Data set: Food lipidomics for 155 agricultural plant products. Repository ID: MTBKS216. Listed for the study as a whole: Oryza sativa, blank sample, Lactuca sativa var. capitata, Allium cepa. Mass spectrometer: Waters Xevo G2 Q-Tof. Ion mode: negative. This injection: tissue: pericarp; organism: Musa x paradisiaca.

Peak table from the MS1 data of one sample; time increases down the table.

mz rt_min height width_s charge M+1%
137.011 4.84 2.0e2 2 - -
822.544 4.85 2.7e2 3 - -
971.671 4.85 2.1e2 3 - -
1131.621 4.85 3.7e2 2 - -
719.418 4.85 3.0e2 2 - -
757.555 4.86 7.8e2 3 - -
975.620 4.86 7.1e2 2 - -
742.537 4.86 6.9e2 2 - -
800.531 4.86 6.0e2 2 - -
195.809 4.86 4.2e2 2 - -
1034.657 4.87 7.5e2 5 1 75
1009.651 4.87 6.7e2 3 - -
803.575 4.87 5.8e2 2 - -
818.633 4.87 4.4e2 2 - -
428.632 4.87 2.0e2 3 - -
734.459 4.87 1.9e2 3 - -
803.558 4.88 3.0e2 3 - -
136.058 4.88 2.5e2 2 - -
844.607 4.88 6.3e2 3 - -
1008.634 4.89 5.0e2 2 - -
821.609 4.89 3.6e2 3 - -
674.473 4.89 2.2e2 2 - -
146.879 4.89 1.9e2 4 - -
794.543 4.89 1.8e2 3 - -
697.483 4.89 5.8e2 3 - -
777.606 4.89 3.8e2 2 - -
159.979 4.89 2.0e2 4 - -
840.572 4.89 3.9e2 1 - -
846.585 4.89 3.0e2 4 - -
732.444 4.89 2.5e2 3 - -
718.905 4.89 2.4e2 4 - -
770.438 4.90 2.1e2 3 - -
160.842 4.90 1.8e2 2 - -
831.587 4.90 6.6e2 3 - -
144.880 4.90 4.0e2 3 - -
769.435 4.90 2.6e2 2 - -
718.416 4.91 4.7e2 2 - -
746.564 4.91 3.0e2 2 - -
784.616 4.91 2.3e2 4 - -
847.601 4.91 7.3e2 3 - -
